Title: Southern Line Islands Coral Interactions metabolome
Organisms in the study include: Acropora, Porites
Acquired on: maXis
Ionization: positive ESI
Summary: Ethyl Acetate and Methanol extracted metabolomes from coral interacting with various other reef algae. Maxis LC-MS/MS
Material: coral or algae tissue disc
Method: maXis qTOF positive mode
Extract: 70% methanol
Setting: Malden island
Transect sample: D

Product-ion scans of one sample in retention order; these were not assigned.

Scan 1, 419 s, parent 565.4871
121.102 25
179.161 25
199.152 23
237.210 25
254.174 26
272.124 24
342.964 23
407.346 24
418.134 23
495.341 29
523.362 35
563.490 30
563.508 23
565.488 100

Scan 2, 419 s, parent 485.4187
96.116 27
99.009 26
105.096 28
117.122 29
165.206 30
291.301 39
296.275 32
306.974 28
313.351 100
314.367 38
340.201 28
389.288 28
419.305 28
482.477 31

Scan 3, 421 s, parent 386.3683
121.088 90
130.083 65
149.155 76
164.103 71
194.997 95
250.308 75
261.171 70
263.163 89
274.220 89
276.956 79
292.958 79
302.004 81
350.268 100
384.359 68

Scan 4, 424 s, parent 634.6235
133.122 100
144.819 34
149.143 27
165.137 45
291.312 39
299.263 28
316.278 27
329.963 26
347.372 27
358.338 31
364.379 37
366.401 29
385.347 30
426.668 33

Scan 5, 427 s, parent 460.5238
103.063 7
156.074 6
163.189 9
185.157 5
237.167 6
283.339 6
289.229 6
305.257 5
339.145 6
361.272 6
380.424 5
388.899 5
417.414 7
460.523 100

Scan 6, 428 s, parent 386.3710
95.114 95
147.070 91
158.970 82
159.135 79
217.095 77
232.167 82
255.076 82
272.236 75
277.274 80
278.179 82
281.112 86
343.266 79
383.411 100
386.375 73

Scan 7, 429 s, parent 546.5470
133.121 72
165.131 74
166.144 49
208.064 58
229.066 93
248.271 50
265.208 50
289.280 52
291.306 100
301.231 65
317.341 57
432.286 53
490.335 57
544.968 54

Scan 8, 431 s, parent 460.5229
108.080 6
111.078 6
135.123 7
148.129 6
156.122 6
199.147 9
215.147 6
221.081 6
236.212 7
295.070 6
346.286 6
377.306 7
397.372 6
460.522 100

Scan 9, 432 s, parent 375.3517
114.119 23
133.134 22
175.190 23
197.059 23
224.068 25
230.744 27
265.198 24
289.223 30
289.280 23
301.164 24
311.201 22
352.032 22
373.364 29
375.353 100

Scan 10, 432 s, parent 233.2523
105.098 42
107.107 38
123.112 38
131.121 45
135.153 34
146.142 37
187.107 41
187.158 46
201.183 55
203.194 49
210.162 36
217.215 100
218.225 70
233.249 41

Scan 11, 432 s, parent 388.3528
109.133 62
148.151 61
149.059 58
176.076 58
190.144 56
201.083 53
219.167 84
223.145 64
260.197 60
276.190 72
287.161 65
292.233 61
335.927 56
388.354 100

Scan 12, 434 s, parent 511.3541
169.002 32
207.030 38
225.041 37
243.059 36
258.300 23
343.284 100
399.360 24
437.298 30
451.313 50
479.322 52
492.314 25
493.338 24
508.685 28
508.968 24

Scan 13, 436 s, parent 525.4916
104.135 24
121.130 21
157.143 22
219.170 22
227.286 21
236.215 21
244.214 23
251.200 26
353.202 23
372.964 25
402.312 27
457.320 21
522.518 36
525.495 100

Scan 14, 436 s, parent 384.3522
99.079 50
107.113 56
109.131 49
127.097 45
131.116 47
133.129 58
151.190 43
153.019 45
171.153 48
196.165 47
296.683 52
303.198 43
353.108 45
384.352 100

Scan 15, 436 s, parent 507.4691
114.121 15
150.178 16
231.225 16
314.920 16
332.023 15
343.293 19
365.304 15
380.389 16
403.432 16
443.276 16
449.356 15
479.306 17
504.974 16
507.467 100

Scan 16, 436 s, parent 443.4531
111.109 16
115.072 21
135.151 17
137.090 17
150.990 19
167.164 19
181.170 21
213.145 20
248.886 18
293.248 21
314.366 18
316.221 17
318.121 19
443.454 100

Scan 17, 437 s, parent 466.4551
142.063 38
147.152 45
231.064 41
274.965 40
284.258 43
299.140 56
307.372 44
347.023 38
381.399 41
393.401 55
404.294 51
416.735 41
463.426 100
464.420 48

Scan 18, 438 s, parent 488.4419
95.015 47
171.156 51
186.168 53
187.085 49
207.040 49
227.016 47
236.194 53
300.981 54
353.992 55
357.370 47
428.376 67
437.054 48
445.378 100
486.556 46

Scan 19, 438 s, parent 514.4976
118.124 75
121.137 70
168.133 100
234.234 75
335.092 72
343.277 75
376.243 87
388.354 73
402.360 73
439.158 82
485.367 81
493.337 72
511.544 70
512.578 78

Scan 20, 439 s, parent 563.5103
204.189 12
263.190 13
293.250 100
308.133 13
321.285 14
329.024 15
388.954 13
416.992 15
451.042 14
463.950 15
494.345 13
499.826 13
523.375 13
561.258 13

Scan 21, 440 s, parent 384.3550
108.109 53
119.116 100
135.146 56
137.132 60
148.151 64
161.186 66
194.172 58
212.187 64
272.709 58
289.232 60
293.220 57
359.813 55
382.319 64
384.360 82

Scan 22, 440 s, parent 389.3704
113.029 35
137.169 64
149.061 52
149.141 38
153.124 35
168.156 35
176.159 51
189.067 36
189.206 39
193.136 39
194.171 100
234.121 41
276.194 42
286.682 36

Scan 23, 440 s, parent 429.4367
113.025 17
144.113 12
164.966 13
183.142 11
187.025 11
195.155 11
200.150 12
223.211 12
236.209 11
315.281 14
342.975 13
358.332 14
361.302 11
429.433 100

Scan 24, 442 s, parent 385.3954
117.077 12
123.150 18
153.090 12
169.068 12
176.152 13
193.208 12
224.137 12
285.312 16
291.230 12
292.120 13
322.961 13
326.940 13
328.165 12
385.392 100

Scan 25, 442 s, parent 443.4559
149.090 20
181.162 19
182.219 18
208.184 18
221.122 21
260.111 17
293.258 23
295.241 22
309.217 18
329.302 23
333.283 17
339.277 22
349.348 20
443.453 100

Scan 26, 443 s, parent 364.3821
119.119 30
123.079 32
128.106 49
151.187 30
154.090 100
172.106 46
175.121 28
181.178 31
182.136 29
201.199 27
221.223 27
224.187 29
268.270 30
306.678 34

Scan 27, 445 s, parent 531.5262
104.131 29
197.811 19
229.117 19
257.201 17
349.259 19
375.251 17
382.687 18
457.435 19
471.432 21
473.427 57
474.428 25
475.446 43
529.481 18
531.527 100

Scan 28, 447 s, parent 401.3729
107.109 28
119.060 30
125.128 44
135.116 32
189.135 28
205.029 35
223.041 32
249.185 34
252.093 28
273.251 30
280.135 30
331.299 32
383.372 33
399.415 100

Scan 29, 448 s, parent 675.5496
153.164 25
215.210 21
243.993 23
339.218 21
349.272 100
350.276 40
361.366 33
367.298 21
372.351 29
376.411 21
386.378 24
395.423 30
421.438 25
584.054 21

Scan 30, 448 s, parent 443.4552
120.079 16
123.154 14
128.109 12
131.113 11
179.118 11
223.258 12
260.172 12
287.235 13
323.241 12
361.389 11
400.414 11
423.328 11
441.472 12
443.453 100
